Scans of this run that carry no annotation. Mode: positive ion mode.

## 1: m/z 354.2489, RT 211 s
87.0383(14%)
89.0594(24%)
103.0751(13%)
129.0840(9%)
129.1111(15%)
147.0993(26%)
148.1077(12%)
161.1209(12%)
166.0201(16%)
173.1122(11%)
186.9237(12%)
191.1245(10%)
192.1372(15%)
197.7997(12%)
203.8735(16%)
218.1836(9%)
220.9348(14%)
229.9516(9%)
282.0008(13%)
285.0670(9%)
295.1637(15%)
303.1993(12%)
316.1210(12%)
317.1894(9%)
319.2071(9%)
337.2143(41%)
343.8268(12%)
354.2477(100%)

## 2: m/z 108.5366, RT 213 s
89.9575(34%)
90.9520(57%)
96.5097(53%)
98.5125(100%)

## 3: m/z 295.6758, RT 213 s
76.0180(44%)
76.0336(37%)
83.0965(45%)
90.9747(17%)
132.0689(52%)
133.1058(45%)
158.9581(34%)
162.0204(35%)
164.0154(26%)
177.0291(57%)
179.0503(100%)
180.0492(29%)
207.1536(56%)
211.0776(40%)
221.1181(36%)
241.1172(37%)
243.0318(37%)
243.1030(25%)
244.1021(41%)
259.1728(22%)
274.1082(38%)
277.1776(31%)
277.9095(32%)

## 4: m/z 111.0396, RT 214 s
74.9764(86%)
82.9986(30%)
88.0240(73%)
91.0032(35%)
96.0095(68%)
97.0291(90%)
99.0158(33%)
101.0118(100%)
106.0337(52%)
108.0224(99%)

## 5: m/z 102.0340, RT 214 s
90.5243(52%)
97.0279(51%)
99.5188(46%)
99.5347(100%)

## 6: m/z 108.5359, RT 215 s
87.0049(34%)
90.9444(42%)
98.5116(100%)
106.5132(34%)

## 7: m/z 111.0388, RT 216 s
79.0161(70%)
88.0215(100%)
97.0270(70%)
99.0148(64%)
100.0312(77%)
102.0093(7%)
103.9682(37%)

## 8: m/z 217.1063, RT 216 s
105.9273(36%)
113.0592(39%)
114.8546(38%)
155.0697(34%)
196.0784(48%)
197.9395(27%)
213.0433(34%)
215.2513(22%)
217.1071(100%)

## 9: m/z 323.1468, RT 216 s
115.0805(34%)
184.1105(34%)
192.1014(30%)
197.1823(27%)
208.0388(27%)
210.2438(18%)
251.1248(29%)
258.1607(15%)
260.1545(18%)
262.0304(6%)
265.1449(30%)
282.2914(29%)
316.8921(22%)
317.0691(34%)
323.1476(100%)

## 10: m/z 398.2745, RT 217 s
85.0670(7%)
88.0483(7%)
103.0747(34%)
104.0777(6%)
117.0896(6%)
125.0950(6%)
129.0914(10%)
133.0886(12%)
144.8922(7%)
147.1004(14%)
151.1220(7%)
173.1139(5%)
191.1273(8%)
194.1319(6%)
203.0285(8%)
205.1433(6%)
212.1969(5%)
235.1751(8%)
246.0254(5%)
247.0836(5%)
289.1292(6%)
337.7570(6%)
341.2587(5%)
380.2292(6%)
381.2484(18%)
381.3464(6%)
384.3375(8%)
398.2750(100%)

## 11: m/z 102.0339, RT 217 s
79.0143(39%)
88.0246(100%)
97.0279(42%)

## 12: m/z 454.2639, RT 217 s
89.0622(17%)
95.0467(12%)
101.0658(14%)
111.0488(33%)
129.0502(11%)
155.0692(30%)
155.0945(15%)
173.0829(35%)
174.0896(16%)
191.0723(12%)
199.0936(16%)
217.1055(28%)
217.1337(19%)
218.1044(12%)
227.1357(12%)
239.0935(17%)
239.1150(15%)
261.1342(31%)
261.1751(14%)
274.1412(12%)
305.1601(15%)
349.1830(19%)
378.0460(13%)
392.9909(12%)
437.2399(43%)
438.2434(18%)
451.7251(13%)
454.2639(100%)

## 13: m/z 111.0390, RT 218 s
87.0040(62%)
88.0222(100%)
96.0084(40%)
97.0293(79%)
98.0154(65%)
99.0151(69%)

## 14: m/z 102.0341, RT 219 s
79.0143(29%)
88.0241(100%)
94.9265(28%)
97.0259(45%)
97.0397(55%)
100.0351(45%)

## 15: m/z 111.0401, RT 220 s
87.0085(26%)
90.5259(30%)
98.5123(100%)
99.5110(24%)
99.5300(53%)
99.9318(9%)
108.5334(34%)

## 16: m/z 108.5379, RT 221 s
85.4708(47%)
87.0031(50%)
88.4947(38%)
98.5108(100%)
99.5149(47%)
105.0147(59%)

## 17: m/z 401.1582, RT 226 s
104.0737(60%)
147.0998(72%)
164.0436(69%)
177.0584(56%)
192.0933(69%)
192.9236(56%)
198.0488(69%)
205.0050(59%)
205.0904(82%)
209.0753(58%)
217.0840(76%)
253.0440(62%)
272.0816(62%)
280.1147(64%)
292.0846(78%)
305.2419(83%)
310.1168(74%)
312.1400(65%)
313.9514(73%)
319.1009(56%)
330.1060(65%)
336.0970(65%)
351.1124(100%)
367.2097(72%)
371.1477(69%)
372.1518(59%)
383.1455(100%)
395.0076(63%)

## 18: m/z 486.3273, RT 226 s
87.0442(8%)
103.0779(18%)
121.0878(10%)
129.0980(7%)
130.0935(7%)
147.0987(9%)
148.1045(10%)
153.0515(7%)
171.0605(8%)
173.1183(9%)
191.1254(9%)
201.1635(8%)
222.1394(9%)
226.1214(7%)
234.0639(8%)
249.1223(11%)
251.0652(9%)
278.8851(8%)
281.0804(8%)
383.2980(9%)
406.2200(8%)
410.2406(7%)
432.7057(9%)
443.1515(7%)
469.1243(8%)
469.3015(11%)
483.2573(7%)
486.3289(100%)

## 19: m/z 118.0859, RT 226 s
116.9650(18%)
118.0873(100%)
118.1612(3%)

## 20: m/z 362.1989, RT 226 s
122.0302(98%)
123.0808(100%)
124.0235(47%)
125.0640(61%)
127.1177(51%)
141.0958(59%)
142.0967(48%)
143.0937(51%)
163.0775(36%)
164.0793(42%)
173.1808(45%)
175.1090(46%)
191.0753(68%)
250.9329(58%)
264.9671(32%)
303.2827(56%)
303.8335(59%)
308.1838(41%)
319.2856(40%)
332.8975(29%)
344.1775(41%)
348.2722(32%)
350.0627(25%)
351.7235(57%)
357.8381(31%)
359.1479(28%)
360.3168(33%)
362.2011(36%)

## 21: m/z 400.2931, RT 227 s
95.0836(32%)
131.1073(41%)
132.1033(28%)
133.0143(23%)
137.1336(32%)
143.0724(34%)
147.0926(37%)
160.1334(43%)
169.1031(35%)
172.1021(36%)
181.0405(22%)
227.0221(26%)
234.9346(28%)
253.1579(30%)
319.0974(22%)
331.1660(36%)
337.0672(24%)
340.9984(53%)
348.2611(31%)
348.7844(30%)
352.0368(23%)
360.2489(36%)
364.9315(24%)
366.1895(23%)
367.2086(44%)
378.1547(22%)
383.2708(22%)
400.2872(100%)

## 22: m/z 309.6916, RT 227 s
83.0839(51%)
85.0267(57%)
86.0306(58%)
95.0875(44%)
105.0678(49%)
116.0140(54%)
117.0962(68%)
147.1019(53%)
162.0248(71%)
163.0268(51%)
179.0492(100%)
181.0405(46%)
183.0387(17%)
187.0762(74%)
199.0993(47%)
212.1711(71%)
217.1603(40%)
266.9188(29%)
273.0137(60%)
273.1943(40%)
286.1996(23%)
290.1479(53%)
291.1850(57%)
301.1919(71%)

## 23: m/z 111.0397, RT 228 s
79.0197(70%)
87.0051(61%)
99.0139(100%)
99.9915(61%)
100.0313(72%)

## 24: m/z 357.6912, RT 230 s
81.0721(46%)
99.0435(46%)
104.1081(50%)
109.0601(38%)
116.0187(33%)
144.0130(37%)
162.0240(100%)
163.0759(42%)
167.1414(47%)
174.1159(62%)
179.0463(46%)
179.0664(42%)
181.0484(36%)
184.0772(95%)
207.1366(48%)
214.9861(41%)
215.1172(42%)
235.1294(33%)
251.1469(44%)
258.1097(27%)
268.1575(45%)
270.2972(17%)
333.0134(26%)
333.9391(37%)
340.2937(52%)
347.6713(41%)
348.6765(52%)
356.1777(30%)

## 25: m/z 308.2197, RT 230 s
85.0267(63%)
116.0144(29%)
139.0257(21%)
140.8977(28%)
144.0121(32%)
145.0144(26%)
145.9063(33%)
147.1046(23%)
162.0218(36%)
162.1167(31%)
176.9869(21%)
179.0475(100%)
186.8532(26%)
221.1951(25%)
224.0157(21%)
244.1489(31%)
247.1118(29%)
258.1672(27%)
263.8647(19%)
265.0803(25%)
272.0716(29%)
281.1703(28%)
283.1806(28%)
286.1993(30%)
292.0607(20%)
300.2126(22%)
301.7026(24%)
306.2742(22%)

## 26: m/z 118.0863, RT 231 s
99.0435(19%)
118.0864(100%)

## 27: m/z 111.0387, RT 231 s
91.9481(100%)
99.0158(48%)

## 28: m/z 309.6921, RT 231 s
76.0215(93%)
85.0257(47%)
97.0691(53%)
116.0163(50%)
139.0444(65%)
153.1079(31%)
162.0211(65%)
165.1325(26%)
169.9778(35%)
179.0504(54%)
180.1053(38%)
181.0403(35%)
191.1795(32%)
195.1331(37%)
221.1732(100%)
225.1477(33%)
227.1297(27%)
247.2117(35%)
248.0908(28%)
258.1862(43%)
264.9669(48%)
272.1877(39%)
273.1250(38%)
275.2053(44%)
283.1838(28%)
293.2168(31%)
302.1964(42%)
309.6916(47%)

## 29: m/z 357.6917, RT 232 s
76.0215(20%)
83.0838(15%)
99.0791(13%)
104.1087(29%)
116.0165(13%)
144.0130(20%)
144.1084(17%)
153.0907(20%)
158.0921(15%)
161.0048(17%)
162.0235(17%)
162.0736(18%)
165.0865(18%)
167.1208(16%)
171.0941(16%)
177.0424(20%)
178.2081(18%)
179.0473(100%)
180.0573(15%)
181.0456(15%)
184.0717(67%)
185.0747(16%)
186.0821(13%)
253.1924(13%)
257.8925(23%)
283.1871(14%)
323.1903(15%)
347.6822(14%)

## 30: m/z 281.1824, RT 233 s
83.0820(52%)
85.0267(80%)
101.0958(83%)
122.0292(73%)
139.9178(23%)
147.1431(63%)
149.1271(61%)
158.0921(87%)
163.1459(21%)
170.1230(100%)
179.1496(89%)
185.1153(81%)
205.0789(55%)
207.1022(87%)
272.1928(72%)

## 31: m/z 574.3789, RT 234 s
103.0722(24%)
129.0909(52%)
133.1082(46%)
167.0695(52%)
201.1634(52%)
217.0840(54%)
245.9351(28%)
254.1488(12%)
255.0591(33%)
255.2115(42%)
273.2271(33%)
277.2142(32%)
304.1591(38%)
338.0129(12%)
347.1489(28%)
427.8643(33%)
432.1391(22%)
436.9295(30%)
449.1769(28%)
511.2259(29%)
511.3337(22%)
534.7097(12%)
557.3636(35%)
571.3280(38%)
574.3809(100%)

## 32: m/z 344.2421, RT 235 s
93.0686(54%)
141.1385(78%)
147.1214(97%)
147.1383(45%)
163.0730(79%)
211.1991(67%)
218.0810(49%)
239.0874(49%)
239.1089(37%)
242.0722(82%)
243.0691(100%)
265.1385(91%)
267.1688(76%)
286.9398(85%)
296.1620(43%)
311.2274(49%)
323.1369(79%)
326.1887(51%)
327.1768(52%)

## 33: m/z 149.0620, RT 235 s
131.9707(85%)
136.9567(100%)
149.0624(85%)

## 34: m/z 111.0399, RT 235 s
88.0241(51%)
90.5241(56%)
98.5110(100%)
99.0139(72%)
99.5319(94%)
105.0148(19%)

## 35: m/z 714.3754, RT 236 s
86.0969(27%)
104.1102(21%)
131.0521(16%)
156.1039(19%)
184.0720(46%)
185.0775(27%)
220.9321(22%)
240.1030(29%)
285.9003(19%)
290.9814(16%)
298.9982(31%)
300.1990(19%)
306.9392(23%)
314.1768(26%)
319.1222(19%)
336.2537(17%)
359.1781(19%)
410.1479(25%)
418.2354(16%)
520.3459(19%)
526.7093(22%)
556.1584(23%)
570.2833(22%)
601.1636(19%)
636.0727(22%)
657.2688(17%)
675.3569(16%)
714.3718(100%)

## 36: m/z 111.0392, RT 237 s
79.0180(62%)
81.9391(42%)
88.0298(64%)
96.0105(57%)
99.0143(100%)

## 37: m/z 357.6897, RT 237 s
95.0856(36%)
99.0821(64%)
104.1041(36%)
109.1011(96%)
121.1053(37%)
135.1204(36%)
146.0073(32%)
153.1254(35%)
155.1120(33%)
161.1265(33%)
162.0460(32%)
168.0372(38%)
179.0507(60%)
184.0728(96%)
199.9896(33%)
215.1554(35%)
258.1058(60%)
269.1697(100%)
277.1582(40%)
287.0815(38%)
298.1842(38%)
299.1825(77%)
306.6816(40%)
324.2244(40%)
341.1711(34%)
349.1707(36%)
350.1967(37%)
357.6947(43%)

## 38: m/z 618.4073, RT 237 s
103.0736(60%)
117.0940(23%)
133.0900(26%)
147.1047(26%)
177.0506(28%)
216.9026(20%)
217.1457(19%)
245.1441(20%)
302.1035(21%)
305.1309(24%)
337.0965(22%)
356.9738(21%)
441.0701(16%)
466.1196(19%)
488.7883(20%)
497.7598(15%)
529.1121(17%)
530.6817(27%)
533.1529(37%)
558.0073(29%)
572.9071(26%)
580.9432(25%)
585.1674(20%)
585.3116(30%)
598.2866(18%)
602.4025(15%)
610.1952(27%)
618.4096(100%)

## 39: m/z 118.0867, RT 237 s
118.0360(15%)
118.0867(100%)
118.1073(4%)
118.1591(2%)

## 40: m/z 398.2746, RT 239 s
83.0567(7%)
103.0747(43%)
104.0802(8%)
107.0865(8%)
121.0987(9%)
135.0788(11%)
144.9427(6%)
147.1042(9%)
148.1046(8%)
177.1113(8%)
189.1620(7%)
191.1247(6%)
199.0713(6%)
203.0967(7%)
218.1604(5%)
236.9682(10%)
238.9001(7%)
253.0915(8%)
253.1706(8%)
253.3129(11%)
270.9580(8%)
297.1963(6%)
311.2626(5%)
315.0373(8%)
342.2219(5%)
353.1978(6%)
354.7274(4%)
398.2757(100%)

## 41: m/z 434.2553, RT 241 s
95.0856(54%)
99.0456(37%)
113.0932(46%)
136.1182(41%)
138.0198(42%)
145.1007(42%)
149.1297(36%)
161.1312(100%)
176.0943(42%)
188.0536(37%)
194.9890(41%)
197.1514(39%)
225.0824(51%)
245.1254(38%)
251.1597(51%)
277.2178(46%)
278.8885(56%)
279.1574(48%)
281.1839(60%)
288.9234(41%)
304.1178(45%)
305.1413(58%)
306.1283(35%)
327.8822(35%)
343.9784(55%)
381.2071(36%)
432.1766(41%)
434.2520(79%)

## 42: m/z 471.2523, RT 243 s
99.0791(48%)
103.0318(43%)
106.0726(38%)
121.1008(40%)
131.1044(46%)
162.0212(100%)
179.0468(34%)
181.0350(32%)
181.1206(43%)
189.1264(32%)
190.0680(35%)
194.1237(40%)
203.1618(40%)
209.0810(45%)
258.1863(46%)
269.1317(42%)
275.1989(44%)
278.1086(46%)
293.2033(33%)
325.1698(33%)
358.1489(41%)
399.2979(32%)
399.9258(54%)
436.7425(40%)
438.2269(38%)
455.2601(38%)
469.2386(53%)
469.2790(38%)

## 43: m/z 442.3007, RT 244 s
89.0623(23%)
103.0728(36%)
104.0919(26%)
143.0200(18%)
147.0984(18%)
148.1045(26%)
153.9998(24%)
182.1200(17%)
191.1439(20%)
217.0606(24%)
219.0862(21%)
243.0165(23%)
259.0816(22%)
268.1380(29%)
302.0964(23%)
308.9101(17%)
319.2252(16%)
322.1158(17%)
323.2013(19%)
338.9493(21%)
389.2444(23%)
409.0053(26%)
409.2184(27%)
425.2122(15%)
425.2982(23%)
425.4541(27%)
426.9520(18%)
442.3062(100%)

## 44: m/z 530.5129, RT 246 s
87.0421(53%)
89.0605(47%)
119.0467(43%)
129.9937(42%)
133.0853(53%)
134.9910(51%)
142.0944(56%)
168.1144(59%)
177.1142(73%)
191.0780(43%)
204.0753(51%)
217.1163(42%)
221.1407(100%)
235.8129(41%)
250.9077(40%)
256.9709(62%)
301.1781(49%)
361.1286(38%)
377.2274(37%)
387.2039(40%)
399.0638(39%)
441.2203(39%)
463.0301(39%)
465.2657(40%)
488.1950(46%)
496.3326(41%)
513.9987(58%)
519.0079(53%)

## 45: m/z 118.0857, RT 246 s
118.0857(100%)

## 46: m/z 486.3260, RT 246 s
103.0771(54%)
104.0830(22%)
117.0917(16%)
129.0479(12%)
129.0908(12%)
133.0864(12%)
141.0724(16%)
147.0684(16%)
147.1021(24%)
154.9327(18%)
209.0637(22%)
220.0464(13%)
233.0854(15%)
260.1000(12%)
314.1696(13%)
321.1245(12%)
327.1947(12%)
371.8678(12%)
377.3815(11%)
385.2501(15%)
387.1839(13%)
411.7233(13%)
443.1512(12%)
468.3148(16%)
471.1843(14%)
476.2379(12%)
484.1925(13%)
486.3274(100%)

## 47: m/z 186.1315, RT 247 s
127.1041(39%)
143.9939(57%)
145.1053(100%)
146.1080(90%)
163.0342(67%)
163.1184(80%)
175.0615(74%)
181.1259(59%)
183.0735(93%)

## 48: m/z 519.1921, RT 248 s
93.0724(5%)
133.0852(5%)
179.1089(3%)
187.0923(4%)
219.0743(3%)
221.1507(4%)
250.9421(4%)
251.1059(3%)
282.1177(5%)
286.3069(4%)
400.4149(3%)
416.1318(4%)
417.9668(3%)
443.1888(4%)
453.9461(4%)
461.0427(3%)
475.2111(4%)
479.3057(3%)
480.4858(4%)
498.5180(3%)
498.9886(4%)
500.2238(3%)
507.4973(3%)
509.9994(5%)
517.1128(3%)
517.2936(4%)
517.3931(5%)
519.1936(100%)

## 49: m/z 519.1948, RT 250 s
99.0811(29%)
103.0742(31%)
151.1220(34%)
177.0530(30%)
179.0478(42%)
193.1306(40%)
202.1317(48%)
211.1557(30%)
213.1682(40%)
220.0789(33%)
227.1298(30%)
250.9548(32%)
267.2077(36%)
271.1215(34%)
282.8863(40%)
307.0888(37%)
309.1498(33%)
311.2063(43%)
322.2227(36%)
325.1375(32%)
408.2175(44%)
463.2308(35%)
483.0865(29%)
498.4936(30%)
501.2744(28%)
502.1830(36%)
516.2814(34%)
519.1954(100%)

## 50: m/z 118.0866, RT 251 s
118.0855(100%)
118.2173(7%)

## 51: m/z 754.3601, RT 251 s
140.0707(27%)
142.9367(30%)
147.0997(35%)
150.0584(45%)
185.1262(32%)
196.9507(34%)
229.1867(34%)
253.1909(33%)
255.2083(41%)
271.2082(100%)
272.2027(27%)
288.2316(77%)
289.2326(41%)
311.1887(33%)
341.9753(36%)
351.2611(28%)
370.1677(38%)
390.0958(26%)
450.9819(32%)
456.1343(27%)
474.7078(30%)
484.1620(38%)
588.2003(39%)
599.6873(26%)
663.2500(34%)
665.3969(26%)
668.1483(30%)
752.4653(34%)

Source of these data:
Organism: Homo sapiens
MS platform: maXis
Clinical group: healthy
Method: C18 positive ESI, maXis Q-TOF
Time: week 1.5
Material: skin swab, Armpit
Treatment: no beauty products
Dataset: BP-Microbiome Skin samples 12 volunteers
